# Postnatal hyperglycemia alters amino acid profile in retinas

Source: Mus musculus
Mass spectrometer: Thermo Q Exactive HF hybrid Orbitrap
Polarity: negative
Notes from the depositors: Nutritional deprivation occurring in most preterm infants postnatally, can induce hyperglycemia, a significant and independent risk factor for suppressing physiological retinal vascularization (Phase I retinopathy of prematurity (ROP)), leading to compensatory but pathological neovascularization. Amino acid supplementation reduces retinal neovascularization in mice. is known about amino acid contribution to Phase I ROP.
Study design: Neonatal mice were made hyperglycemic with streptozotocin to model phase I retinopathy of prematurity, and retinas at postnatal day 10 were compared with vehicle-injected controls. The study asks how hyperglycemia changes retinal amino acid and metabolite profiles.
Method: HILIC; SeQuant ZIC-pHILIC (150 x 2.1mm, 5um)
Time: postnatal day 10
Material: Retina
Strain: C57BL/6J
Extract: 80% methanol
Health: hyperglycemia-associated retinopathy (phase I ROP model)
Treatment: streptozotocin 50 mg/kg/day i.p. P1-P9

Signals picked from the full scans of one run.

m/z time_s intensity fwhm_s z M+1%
132.0385 230 1.9e4 14 - -
67.0289 230 1.7e4 8 - -
184.9670 236 5.9e4 71 - -
188.9853 238 2.2e4 10 - -
214.8322 241 1.9e4 17 - -
152.0375 241 1.7e4 27 - -
203.8336 243 2.5e4 23 - -
359.0778 243 2.3e4 21 - -
116.9333 244 1.2e5 26 - -
107.9329 244 6.9e4 27 - -
125.8991 244 4.9e4 39 - -
194.8678 244 4.8e4 14 - -
196.8659 244 3.8e4 15 - -
132.8667 244 3.1e4 98 - -
98.9479 244 2.9e4 8 - -
212.8340 244 2.2e4 17 - -
127.8961 244 1.9e4 31 - -
205.8318 244 1.8e4 20 - -
127.0501 247 4.3e4 79 - -
154.9975 247 3.4e4 15 - -
296.0819 248 9.0e4 28 - -
180.0148 248 1.8e4 27 - -
94.9630 251 1.6e4 19 - -
128.0164 252 7.5e4 36 - -
185.0824 252 3.2e4 19 - -
96.0079 252 1.6e4 160 - -
131.0201 254 2.0e4 38 - -
226.0840 254 1.8e4 82 - -
107.0555 255 1.9e4 21 - -
162.9018 256 9.4e4 10 - -
164.8989 257 6.1e4 12 - -
113.0063 257 3.5e4 17 - -
325.0650 257 3.2e4 22 - -
206.9491 257 2.4e4 8 - -
276.9313 257 1.9e4 114 - -
285.0725 257 1.9e4 23 - -
227.2010 257 1.7e4 138 - -
106.0600 259 5.0e4 23 - -
173.0460 260 3.2e4 75 - -
188.0931 260 2.5e4 22 - -
162.0662 261 9.5e4 113 - -
106.0200 261 7.2e4 11 - -
212.0934 261 4.4e4 75 - -
107.0149 261 2.5e4 11 - -
150.0298 261 2.3e4 57 - -
231.0993 261 2.0e4 86 - -
282.1105 261 1.7e4 26 - -
84.0443 261 1.6e4 72 - -
134.0541 261 1.6e4 72 - -
181.0721 261 1.6e4 65 - -
220.9356 263 1.8e4 115 - -
121.0153 264 2.5e4 17 - -
147.0301 264 1.6e4 13 - -
149.0266 265 4.2e4 29 - -
303.0572 265 2.1e4 25 - -
188.0929 265 2.1e4 7 - -
139.0501 265 1.9e4 72 - -
155.0353 265 1.8e4 27 - -
138.0661 267 1.4e5 78 - -
304.0783 267 1.3e5 29 1 10
111.0552 267 1.2e5 91 - -
68.0130 267 1.0e5 49 - -
95.0239 267 9.8e4 78 - -
173.0823 267 9.4e4 99 1 13
107.0240 267 8.0e4 91 - -
106.0594 267 6.6e4 13 - -
84.0191 267 6.5e4 78 - -
135.0664 267 5.3e4 106 - -
116.0242 267 5.0e4 78 - -
187.0617 267 4.9e4 76 - -
174.0775 267 4.5e4 76 - -
86.0236 267 4.4e4 171 - -
117.0195 267 4.0e4 74 - -
191.0566 267 4.0e4 53 - -
104.0242 267 3.9e4 20 - -
69.0082 267 3.9e4 19 - -
277.0593 267 3.3e4 27 - -
183.0667 267 3.2e4 48 - -
80.0242 267 2.8e4 50 - -
99.0188 267 2.7e4 106 - -
176.0568 267 2.7e4 52 - -
94.0399 267 2.4e4 61 - -
223.0731 267 2.1e4 29 - -
242.1042 267 2.0e4 72 - -
143.0352 267 1.9e4 26 - -
137.0709 267 1.9e4 37 - -
164.0455 267 1.9e4 76 - -
119.0351 267 1.8e4 37 - -
94.0035 267 1.8e4 16 - -
179.0564 267 1.8e4 24 - -
139.0614 267 1.8e4 94 - -
180.0768 267 1.7e4 78 - -
84.0273 267 1.7e4 79 - -
182.0464 267 1.7e4 64 - -
192.0881 267 1.7e4 61 - -
432.1442 267 1.7e4 21 - -
263.0645 269 3.5e4 27 - -
119.0239 271 2.4e4 78 - -
189.0773 272 9.8e4 99 1 9
165.0771 272 7.5e4 105 - -
